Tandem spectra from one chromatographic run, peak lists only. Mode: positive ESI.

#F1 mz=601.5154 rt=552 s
137.0341 , 27 | 164.9673 , 36 | 178.9794 , 100 | 194.9776 , 58 | 269.1379 , 27 | 295.1365 , 39 |
508.4117 , 26 | 598.5873 , 26 | 599.3045 , 30 | 599.3445 , 27

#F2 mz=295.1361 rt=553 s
82.9179 , 6 | 123.0160 , 16 | 124.9972 , 7 | 158.9400 , 6 | 209.0152 , 7 | 237.0919 , 43 |
252.1579 , 6 | 258.0306 , 6 | 293.1249 , 12 | 295.1401 , 100

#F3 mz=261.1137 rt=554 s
125.0593 , 2 | 127.0885 , 2 | 143.0192 , 2 | 143.9449 , 2 | 165.1079 , 2 | 203.0881 , 3 |
217.0866 , 2 | 218.0849 , 2 | 225.0002 , 2 | 261.1157 , 100

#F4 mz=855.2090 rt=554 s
355.0608 , 16 | 356.0564 , 15 | 357.0640 , 18 | 371.0941 , 36 | 429.0824 , 14 | 852.2658 , 22 |
852.6136 , 22 | 853.5741 , 26 | 853.6214 , 30 | 855.2138 , 100

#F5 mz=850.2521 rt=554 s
123.0149 , 35 | 207.0131 , 36 | 225.0238 , 49 | 266.9848 , 40 | 267.9815 , 34 | 284.9946 , 53 |
355.0609 , 91 | 371.0924 , 100 | 372.0970 , 65 | 847.5729 , 50

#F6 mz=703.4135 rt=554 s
136.9849 , 16 | 307.1442 , 16 | 484.2302 , 14 | 671.3852 , 77 | 672.3837 , 26 | 700.3495 , 15 |
701.3822 , 24 | 701.4340 , 18 | 701.5667 , 41 | 703.4102 , 100

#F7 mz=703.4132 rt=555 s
645.3605 , 13 | 671.3833 , 100 | 672.3852 , 33 | 673.3802 , 13 | 685.3934 , 15 | 701.3077 , 14 |
701.3473 , 17 | 701.3920 , 37 | 701.5615 , 28 | 703.4081 , 92

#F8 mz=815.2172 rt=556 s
221.0693 , 53 | 239.0782 , 36 | 266.9899 , 30 | 281.0364 , 29 | 299.0529 , 43 | 355.0616 , 100 |
356.0688 , 19 | 357.0611 , 22 | 813.6147 , 21 | 813.6990 , 33

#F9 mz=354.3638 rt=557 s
139.0576 , 8 | 177.0683 , 10 | 221.0983 , 9 | 237.0618 , 9 | 294.1651 , 8 | 295.1015 , 9 |
295.1410 , 10 | 352.1706 , 14 | 352.2008 , 8 | 354.3612 , 100

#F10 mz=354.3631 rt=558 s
95.0595 , 9 | 123.0177 , 13 | 172.0748 , 10 | 181.0627 , 16 | 209.0641 , 13 | 223.0768 , 25 |
277.1224 , 9 | 295.1372 , 12 | 335.1504 , 12 | 354.3630 , 100

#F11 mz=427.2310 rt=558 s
123.0168 , 25 | 181.0618 , 54 | 197.0542 , 13 | 207.0862 , 13 | 279.1405 , 16 | 311.1357 , 14 |
369.1772 , 14 | 371.1595 , 11 | 425.1080 , 11 | 425.2118 , 100

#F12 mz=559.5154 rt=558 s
123.0163 , 24 | 173.0590 , 18 | 195.0797 , 26 | 232.9963 , 22 | 347.6875 , 19 | 370.1452 , 19 |
557.2780 , 40 | 557.4249 , 20 | 557.4885 , 23 | 559.5189 , 100

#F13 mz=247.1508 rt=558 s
107.0364 , 2 | 124.0613 , 100 | 125.0625 , 10 | 148.0638 , 8 | 206.1211 , 6 | 247.1516 , 15

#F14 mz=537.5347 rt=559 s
124.0603 , 18 | 193.0633 , 24 | 281.2813 , 38 | 282.2679 , 100 | 283.2622 , 26 | 284.3168 , 30 |
309.1161 , 23 | 535.2797 , 54 | 535.3583 , 21 | 537.5344 , 80

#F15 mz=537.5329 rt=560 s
124.0214 , 17 | 153.0688 , 13 | 281.2890 , 17 | 282.2662 , 43 | 283.2576 , 22 | 287.1552 , 19 |
299.2930 , 37 | 321.1927 , 19 | 535.2883 , 21 | 537.5288 , 100

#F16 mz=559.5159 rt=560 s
137.0720 , 10 | 155.0436 , 7 | 282.1036 , 7 | 285.2404 , 7 | 407.2126 , 9 | 557.2688 , 11 |
557.4156 , 9 | 557.4475 , 9 | 557.4969 , 14 | 559.5159 , 100

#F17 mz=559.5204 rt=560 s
121.0794 , 9 | 193.1166 , 11 | 197.0589 , 12 | 239.0695 , 9 | 305.1980 , 9 | 311.1301 , 9 |
557.4093 , 21 | 557.4967 , 17 | 557.5391 , 12 | 559.5143 , 100

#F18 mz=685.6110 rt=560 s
118.9719 , 34 | 120.9863 , 40 | 136.9840 , 46 | 152.9796 , 35 | 407.2951 , 96 | 408.2942 , 23 |
668.5996 , 26 | 669.5923 , 23 | 683.4202 , 23 | 685.6189 , 100

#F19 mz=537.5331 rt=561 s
123.0150 , 17 | 181.0628 , 13 | 282.2649 , 100 | 283.2678 , 19 | 284.3224 , 35 | 299.2949 , 25 |
369.1773 , 18 | 535.2405 , 18 | 535.3907 , 15 | 537.5341 , 65

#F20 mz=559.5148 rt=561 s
97.0743 , 12 | 123.0164 , 9 | 124.0610 , 11 | 177.0704 , 10 | 222.0224 , 8 | 271.1038 , 9 |
557.2123 , 9 | 557.2530 , 21 | 557.2975 , 10 | 559.5127 , 100

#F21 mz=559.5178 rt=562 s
195.0822 , 15 | 311.1367 , 11 | 369.1760 , 10 | 556.2408 , 10 | 556.5263 , 15 | 557.2592 , 32 |
557.2997 , 38 | 557.4491 , 12 | 557.4857 , 28 | 559.5174 , 100

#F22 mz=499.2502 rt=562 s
137.0350 , 19 | 137.0706 , 25 | 195.0446 , 29 | 209.0565 , 20 | 309.1171 , 20 | 411.1895 , 18 |
496.5659 , 18 | 497.2261 , 66 | 497.2663 , 82 | 499.2509 , 100

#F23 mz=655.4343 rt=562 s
169.0278 , 10 | 197.0587 , 11 | 323.1364 , 11 | 445.2644 , 29 | 460.2863 , 20 | 461.2935 , 13 |
652.3158 , 10 | 653.3125 , 10 | 653.5659 , 15 | 655.4354 , 100

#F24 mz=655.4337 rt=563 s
407.2939 , 8 | 445.2626 , 30 | 446.2645 , 11 | 460.2887 , 33 | 461.2943 , 10 | 653.3380 , 18 |
653.3884 , 8 | 653.4207 , 13 | 653.5538 , 10 | 655.4325 , 100

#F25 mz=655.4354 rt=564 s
417.2277 , 3 | 418.2422 , 4 | 427.1931 , 2 | 445.2672 , 28 | 446.2679 , 10 | 460.2928 , 18 |
461.2922 , 5 | 486.2979 , 2 | 653.3588 , 7 | 655.4342 , 100

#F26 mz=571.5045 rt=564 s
83.0298 , 8 | 123.0141 , 14 | 237.0930 , 8 | 284.2863 , 8 | 285.2850 , 19 | 311.2838 , 31 |
568.5685 , 100 | 569.3143 , 38 | 569.5761 , 45 | 571.5026 , 59

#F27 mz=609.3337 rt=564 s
209.0651 , 3 | 237.0909 , 2 | 279.1096 , 2 | 283.2510 , 3 | 323.1440 , 2 | 473.2036 , 2 |
607.3019 , 5 | 607.3288 , 5 | 607.4130 , 2 | 609.3400 , 100

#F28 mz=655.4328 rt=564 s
197.0588 , 3 | 210.0572 , 3 | 407.2989 , 4 | 417.2349 , 6 | 445.2658 , 31 | 446.2674 , 6 |
460.2903 , 30 | 461.2910 , 8 | 653.3446 , 5 | 655.4341 , 100

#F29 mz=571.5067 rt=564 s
195.0794 , 12 | 283.2509 , 39 | 284.2747 , 17 | 285.2826 , 11 | 312.3138 , 28 | 437.2188 , 11 |
568.5634 , 100 | 569.3141 , 62 | 569.5685 , 61 | 571.5097 , 56

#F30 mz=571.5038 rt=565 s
271.1374 , 13 | 284.2784 , 16 | 285.2850 , 15 | 311.2812 , 27 | 511.2676 , 13 | 568.4597 , 13 |
568.5672 , 100 | 569.2759 , 30 | 569.3142 , 59 | 569.5675 , 59

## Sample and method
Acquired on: maXis
Run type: blank
Data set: 20200205 FecalKit LCMS Evaluation
Keywords: fecal, swabs
